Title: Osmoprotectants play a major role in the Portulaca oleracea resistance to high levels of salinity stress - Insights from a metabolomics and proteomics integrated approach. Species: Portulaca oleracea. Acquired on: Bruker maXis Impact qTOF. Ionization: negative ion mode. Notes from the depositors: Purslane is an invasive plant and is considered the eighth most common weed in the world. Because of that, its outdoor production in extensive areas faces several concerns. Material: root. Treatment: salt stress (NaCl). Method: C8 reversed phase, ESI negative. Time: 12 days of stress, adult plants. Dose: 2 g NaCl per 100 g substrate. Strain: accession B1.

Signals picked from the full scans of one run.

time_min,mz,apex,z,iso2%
0.85,552.9,2.7e3,-,-
0.85,840.8,1.0e3,-,-
0.85,908.8,9.6e2,-,-
0.85,196.9,7.2e2,-,-
0.85,334.9,6.4e2,-,-
0.85,620.8,2.8e3,-,-
0.85,484.9,2.3e3,-,-
0.85,704.8,1.1e3,-,-
0.86,207.0,1.3e3,-,-
0.89,172.0,1.3e3,-,-
0.90,104.0,2.5e3,-,-
0.90,225.1,1.9e3,-,-
0.90,179.1,1.2e3,-,-
0.91,132.0,4.6e3,-,-
0.91,88.0,9.0e2,-,-
0.92,333.1,6.9e3,-,-
0.92,79.0,3.2e4,-,-
0.92,314.9,2.3e3,-,-
0.92,176.9,1.9e3,-,-
0.92,216.9,1.7e3,-,-
0.92,259.0,1.6e3,-,-
0.92,412.9,1.4e3,-,-
0.93,292.9,3.9e3,-,-
0.93,390.9,1.0e3,-,-
0.93,97.0,4.9e4,-,-
0.93,194.9,6.0e3,-,-
0.93,127.1,1.1e3,-,-
0.95,145.1,4.5e3,-,-
0.95,99.0,1.6e3,-,-
0.95,354.1,1.8e3,-,-
0.96,242.1,3.0e3,-,-
0.96,292.1,8.8e2,-,-
0.97,146.0,1.2e3,-,-
0.98,187.0,6.0e3,-,-
0.98,346.1,1.8e3,-,-
0.98,89.0,5.5e4,1,-
0.98,195.1,1.9e3,-,-
1.00,87.9,4.1e3,-,-
1.00,103.9,1.4e3,-,-
1.00,277.0,1.2e3,-,-
1.00,307.0,8.2e2,-,-
1.00,202.9,7.7e2,-,-
1.00,231.9,2.6e3,-,-
1.00,291.1,9.5e2,-,-
1.01,371.1,2.6e3,-,-
1.01,209.0,2.3e3,-,-
1.02,187.9,1.4e3,-,-
1.02,165.0,8.5e2,-,-
1.03,245.0,2.0e3,-,-
1.03,237.1,1.4e3,-,-
1.05,223.0,1.2e3,-,-
1.06,255.0,7.6e2,-,-
1.07,157.0,1.2e3,-,-
1.07,247.0,8.6e2,-,-
1.09,191.0,9.6e2,-,-
1.10,387.1,8.2e2,-,-
1.12,114.1,2.8e3,-,-
1.13,185.0,6.7e2,-,-
1.16,267.1,9.8e3,1,-
1.16,253.1,1.4e3,-,-
1.16,565.0,1.3e3,-,-
1.17,179.1,8.4e3,-,-
1.17,609.2,1.7e3,-,-
1.18,387.1,1.0e5,1,2
1.18,439.1,4.9e3,-,-
1.18,521.2,2.4e3,-,-
1.19,683.2,1.1e5,1,4
1.19,431.1,1.9e4,1,6
1.19,719.2,1.4e3,-,-
1.19,773.2,1.3e3,-,-
1.20,341.1,3.2e5,1,1
1.20,729.2,8.2e3,1,-
1.20,781.2,8.0e2,-,-
1.22,378.1,7.5e2,-,-
1.23,377.1,4.3e3,-,-
1.23,379.1,1.4e3,-,-
1.24,113.0,6.8e2,-,-
1.26,455.1,9.8e2,-,-
1.28,484.0,1.5e3,-,-
1.32,193.0,7.1e2,-,-
1.34,535.2,6.9e2,-,-
1.35,685.2,9.3e2,-,-
1.36,378.1,7.0e2,-,-
1.44,115.0,2.8e3,-,-
1.44,133.0,9.3e3,-,-
1.51,191.0,1.9e3,-,-
1.58,89.0,6.8e2,-,-
1.62,281.1,1.3e3,-,-
1.69,549.2,7.8e2,-,-
1.71,89.0,5.9e2,-,-
1.81,89.0,9.6e2,-,-
1.84,89.0,1.3e3,-,-
2.54,383.0,6.6e2,-,-
2.54,405.0,2.9e3,-,-
2.54,97.0,7.4e2,-,-
2.55,129.0,1.5e3,-,-
2.56,191.0,4.0e4,1,-
2.56,436.0,1.9e3,1,-
2.56,173.0,1.8e3,-,-
2.56,85.0,1.7e3,-,-
2.56,131.0,7.7e2,-,-
2.56,111.0,1.1e4,1,-
2.57,87.0,2.0e3,-,-
2.59,97.0,6.5e2,-,-
2.74,407.0,6.1e2,-,-
2.74,203.0,1.1e4,-,-
2.75,225.0,9.2e2,-,-
2.76,460.0,5.8e2,-,-
2.77,204.0,1.1e3,-,-
2.80,128.0,6.9e2,-,-
3.63,166.1,8.4e2,-,-
3.98,180.1,7.1e2,-,-
4.29,182.1,6.7e2,-,-
4.32,150.1,5.9e2,-,-
4.43,97.0,6.6e2,-,-
5.34,113.0,6.8e2,-,-
5.76,113.0,7.7e2,-,-
5.91,164.1,8.9e2,-,-
5.92,113.0,7.0e2,-,-
6.27,314.1,1.2e3,-,-
6.31,113.0,7.9e2,-,-
6.33,425.0,1.4e3,-,-
6.36,218.1,5.9e2,-,-
6.38,197.0,1.7e3,-,-
6.45,439.1,1.3e3,-,-
6.47,153.1,2.3e3,-,-
6.50,315.1,2.0e4,-,-
6.53,353.1,9.5e2,-,-
6.53,313.1,8.0e2,-,-
6.53,315.1,4.4e4,1,3
6.53,351.1,2.4e3,-,-
6.53,631.2,1.9e3,-,-
6.53,383.1,1.5e3,-,-
6.55,113.0,8.2e2,-,-
6.67,123.0,7.7e2,-,-
6.69,153.1,2.5e3,-,-
6.73,298.1,2.0e3,-,-
6.74,209.0,8.0e2,-,-
6.79,439.2,8.0e2,-,-
6.81,409.2,2.4e3,1,-
6.86,313.1,2.0e3,-,-
6.87,153.1,2.9e3,-,-
6.93,203.1,7.6e3,1,-
7.00,409.2,1.9e3,-,-
7.01,284.1,9.2e3,1,-
7.03,341.1,2.4e3,-,-
7.03,270.1,8.6e2,-,-
7.30,113.0,8.9e2,-,-
7.35,357.1,1.5e3,-,-
7.38,439.2,1.0e3,-,-
7.40,407.1,1.8e3,-,-
7.50,211.1,9.2e2,-,-
7.53,208.1,1.5e3,-,-
7.53,209.1,6.4e2,-,-
7.53,416.1,1.6e3,-,-
7.54,348.1,1.2e4,1,-
7.54,207.1,1.7e4,-,-
7.54,304.1,4.4e3,1,-
7.59,149.0,1.0e3,-,-
7.65,343.1,7.0e2,-,-
7.75,113.0,9.3e2,-,-
7.77,121.0,1.1e3,-,-
7.77,175.0,7.1e2,-,-
7.78,355.1,6.0e3,1,-
7.78,387.2,7.1e2,-,-
7.83,165.0,1.6e3,-,-
7.90,431.2,1.1e3,-,-
7.94,179.0,1.7e3,-,-
8.04,423.1,6.7e2,-,-
8.33,371.1,8.6e2,-,-
8.66,206.1,3.5e3,-,-
8.79,581.2,2.1e3,-,-
8.87,389.1,7.9e2,-,-
8.89,551.2,6.8e2,-,-
8.92,521.2,3.6e3,1,-
8.93,567.2,9.0e2,-,-
8.95,389.1,9.2e2,-,-
8.98,371.1,9.2e2,-,-
9.06,328.1,2.0e3,-,-
9.07,310.1,8.6e2,-,-
9.21,321.1,7.0e2,-,-
9.21,358.1,5.8e2,-,-
9.36,563.2,6.9e2,-,-
9.53,359.1,1.2e3,-,-
9.54,243.1,7.2e2,-,-
9.59,187.1,1.1e3,-,-
9.65,175.0,5.7e2,-,-
9.87,175.0,7.4e2,-,-
10.12,175.0,8.8e2,-,-
10.20,235.9,5.2e2,-,-
10.29,175.0,6.0e2,-,-
10.30,312.1,7.0e2,-,-
10.45,263.1,1.2e3,-,-
10.49,241.1,7.0e3,1,-
10.55,235.9,5.9e2,-,-
10.63,116.9,5.6e2,-,-
10.71,235.9,8.3e2,-,-
10.77,179.0,5.4e2,-,-
10.79,175.0,9.6e2,-,-
10.86,235.9,5.9e2,-,-
